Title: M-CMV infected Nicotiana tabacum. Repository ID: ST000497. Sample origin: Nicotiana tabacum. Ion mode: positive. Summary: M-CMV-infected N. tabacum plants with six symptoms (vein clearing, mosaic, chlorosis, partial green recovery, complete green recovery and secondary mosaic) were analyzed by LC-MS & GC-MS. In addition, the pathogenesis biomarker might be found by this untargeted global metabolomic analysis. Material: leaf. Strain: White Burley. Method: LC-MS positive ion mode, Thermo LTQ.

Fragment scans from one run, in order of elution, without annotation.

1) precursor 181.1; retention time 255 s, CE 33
134.0 100
133.1 64
163.1 28
135.0 21
162.1 6
132.1 5
148.9 4

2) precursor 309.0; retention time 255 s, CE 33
291.3 100
233.3 50
290.6 33
273.2 32
280.9 25
277.2 10
137.0 9
221.2 8
211.1 6
263.0 6
231.1 5
276.0 4
225.2 4
245.2 4
255.3 4

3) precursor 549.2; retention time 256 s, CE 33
352.0 100
190.0 55
174.1 23
172.1 8
532.2 8
531.5 5
350.6 4

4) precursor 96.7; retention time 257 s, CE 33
96.9 100
68.9 1

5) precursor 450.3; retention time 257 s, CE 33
433.3 100

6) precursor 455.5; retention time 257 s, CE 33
327.3 100
411.4 38
436.3 20
367.2 18
437.3 17
438.1 12
385.3 10
423.5 10
412.4 9
239.2 9
182.1 8
292.6 7
257.0 7
422.5 6
335.3 5
311.2 5
275.3 5
273.2 4

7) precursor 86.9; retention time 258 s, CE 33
86.8 100
68.9 1

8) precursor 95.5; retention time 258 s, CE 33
95.9 100
95.1 67

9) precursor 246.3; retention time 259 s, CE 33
228.2 100
229.3 19
105.9 15
87.9 15
102.0 12
202.2 5

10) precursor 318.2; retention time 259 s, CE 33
283.0 100
265.2 85
185.1 60
247.2 50
300.2 14
184.5 11
301.2 7
299.3 6
167.1 6

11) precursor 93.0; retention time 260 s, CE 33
93.0 100
60.9 2

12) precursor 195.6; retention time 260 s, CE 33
163.8 100
162.9 43
177.1 13
178.0 11
134.0 11
135.0 10

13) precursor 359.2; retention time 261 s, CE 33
313.3 100
317.2 25
312.5 19
316.3 7
314.2 6

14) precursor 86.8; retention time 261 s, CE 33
87.0 100
68.9 1

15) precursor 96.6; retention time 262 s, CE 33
96.9 100
68.9 1
55.0 1

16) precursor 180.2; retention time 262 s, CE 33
134.0 100
133.1 69
163.1 48
135.0 19
162.1 11
131.9 9
160.9 6
148.0 4

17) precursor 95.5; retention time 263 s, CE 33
95.9 100
95.0 61

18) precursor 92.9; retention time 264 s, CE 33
93.0 100
73.9 2
60.8 1
74.8 1
59.8 1

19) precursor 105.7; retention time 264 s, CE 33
105.9 100
88.0 3
86.9 2
59.9 2
72.8 1
89.0 1

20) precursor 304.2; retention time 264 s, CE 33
286.8 100
199.2 16
285.4 8
286.1 6

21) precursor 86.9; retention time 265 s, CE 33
87.0 100
68.9 1

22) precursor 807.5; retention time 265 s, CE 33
645.4 100
775.4 49
613.4 40
684.3 21
522.4 7
652.4 4

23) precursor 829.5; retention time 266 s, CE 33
797.5 100
798.5 42

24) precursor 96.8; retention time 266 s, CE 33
96.9 100
69.0 1

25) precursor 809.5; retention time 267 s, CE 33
776.5 100
775.5 62
777.5 24
614.4 21
613.5 16
646.4 13
645.4 12
615.4 5
685.4 5

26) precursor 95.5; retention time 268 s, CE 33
95.9 100
67.0 1

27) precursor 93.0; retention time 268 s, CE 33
93.0 100
60.8 2
62.0 1

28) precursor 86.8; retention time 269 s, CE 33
86.9 100
69.0 1

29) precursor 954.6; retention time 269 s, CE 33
792.4 100
639.5 10
831.4 10
793.6 9
669.5 8
760.5 8
627.3 7
922.5 5

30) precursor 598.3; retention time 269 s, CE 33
265.0 100
295.1 57
228.9 36
426.9 27
258.9 24
247.0 16
211.0 7
241.0 7
277.1 6
373.1 5
391.3 4
294.4 4

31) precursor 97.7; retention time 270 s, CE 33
97.9 100
68.9 1

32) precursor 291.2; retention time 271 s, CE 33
167.1 100
233.0 16
273.2 15
197.2 6
272.3 5

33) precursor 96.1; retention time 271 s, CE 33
95.9 100
95.0 44

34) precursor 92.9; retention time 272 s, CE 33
92.9 100
60.9 2
90.7 1

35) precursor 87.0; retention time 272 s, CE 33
86.9 100
85.9 71

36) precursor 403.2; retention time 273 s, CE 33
385.2 100
234.1 70
357.2 65
359.2 26
386.2 20
190.0 18
313.3 18
384.2 16
358.2 15
356.5 14
216.1 9
235.1 6
233.4 6
208.0 5
339.2 5

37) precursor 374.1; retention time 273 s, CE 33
357.0 100
235.0 16
339.0 9
253.0 7

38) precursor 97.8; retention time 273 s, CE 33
97.9 100
54.9 4
68.8 3
94.9 2

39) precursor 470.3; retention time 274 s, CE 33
453.3 100

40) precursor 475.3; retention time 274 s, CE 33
457.5 100
456.3 35
431.6 27
347.3 27
438.3 18
458.4 16
430.6 12
429.3 10
444.3 10
439.9 10
406.6 9
419.2 8
215.0 8
405.5 8
450.0 7
309.3 7
163.5 6
414.2 5
452.4 5
171.2 5
418.0 4
427.5 4

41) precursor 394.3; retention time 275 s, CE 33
377.1 100
209.2 86
191.2 10

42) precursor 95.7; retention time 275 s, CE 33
95.9 100
94.9 44

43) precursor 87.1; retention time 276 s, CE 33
86.9 100
69.0 1

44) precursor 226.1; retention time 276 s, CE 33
209.1 100

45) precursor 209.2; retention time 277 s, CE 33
134.0 100
135.0 44
132.9 13
135.9 6

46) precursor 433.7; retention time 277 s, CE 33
415.3 100
397.4 78
313.5 50
401.4 33
416.3 32
400.5 25
320.8 25
414.2 23
398.5 23
396.7 19
387.4 19
219.2 17
284.9 16
247.3 14
389.4 14
388.5 13
286.9 13
385.1 12
193.3 12
311.3 12
375.1 12
358.1 11

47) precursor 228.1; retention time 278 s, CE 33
210.2 100
211.2 5
209.3 5

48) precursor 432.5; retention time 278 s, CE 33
415.4 100
387.4 88
414.7 79
413.5 61
388.4 49
397.4 48
385.3 48
232.3 46
389.4 32
386.3 32
399.4 28
363.2 23
401.3 23
306.4 22
313.5 22
396.6 20
255.1 19
307.3 19
371.3 19
319.4 19
241.2 17
297.1 17

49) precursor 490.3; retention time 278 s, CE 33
473.4 100

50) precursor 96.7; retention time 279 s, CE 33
95.8 100
96.9 71

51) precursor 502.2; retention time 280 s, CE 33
269.3 100
287.4 92
449.4 57
431.4 22
484.2 22
286.8 14
259.2 12
413.3 7
213.2 7
203.2 7
305.3 6
199.1 5
191.1 5
229.2 5
227.1 5
173.0 4
483.5 4

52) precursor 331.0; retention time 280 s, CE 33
313.4 100
312.5 53
257.1 34
314.3 25
295.4 16
122.1 14
298.2 12
288.3 6
284.0 6
194.0 5
285.1 5
104.9 5
280.2 4
260.3 4

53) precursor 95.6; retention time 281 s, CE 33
95.9 100
94.9 47

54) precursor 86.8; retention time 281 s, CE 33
86.8 100
69.0 1
57.9 1
58.9 1
68.1 1

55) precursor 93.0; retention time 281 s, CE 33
93.0 100
61.0 2

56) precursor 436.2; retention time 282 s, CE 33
401.4 100
419.1 16
418.5 4

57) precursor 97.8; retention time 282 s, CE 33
97.8 100
68.9 4
55.0 2

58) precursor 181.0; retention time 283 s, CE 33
134.0 100
132.9 63
163.0 40
135.0 22
162.1 7
148.8 5

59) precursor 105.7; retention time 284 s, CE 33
105.9 100
87.9 4
89.0 2
59.9 2
86.8 1
72.9 1

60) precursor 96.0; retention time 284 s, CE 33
95.9 100
94.9 31

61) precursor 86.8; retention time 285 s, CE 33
86.9 100
69.0 1

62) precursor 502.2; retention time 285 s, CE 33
287.1 100
269.3 34
449.4 14
305.1 13
259.2 5
229.3 5
466.7 5
221.2 5
484.2 5
203.2 4
207.1 4
431.3 4

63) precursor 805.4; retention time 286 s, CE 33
643.4 100
773.5 84
611.4 79
772.8 24
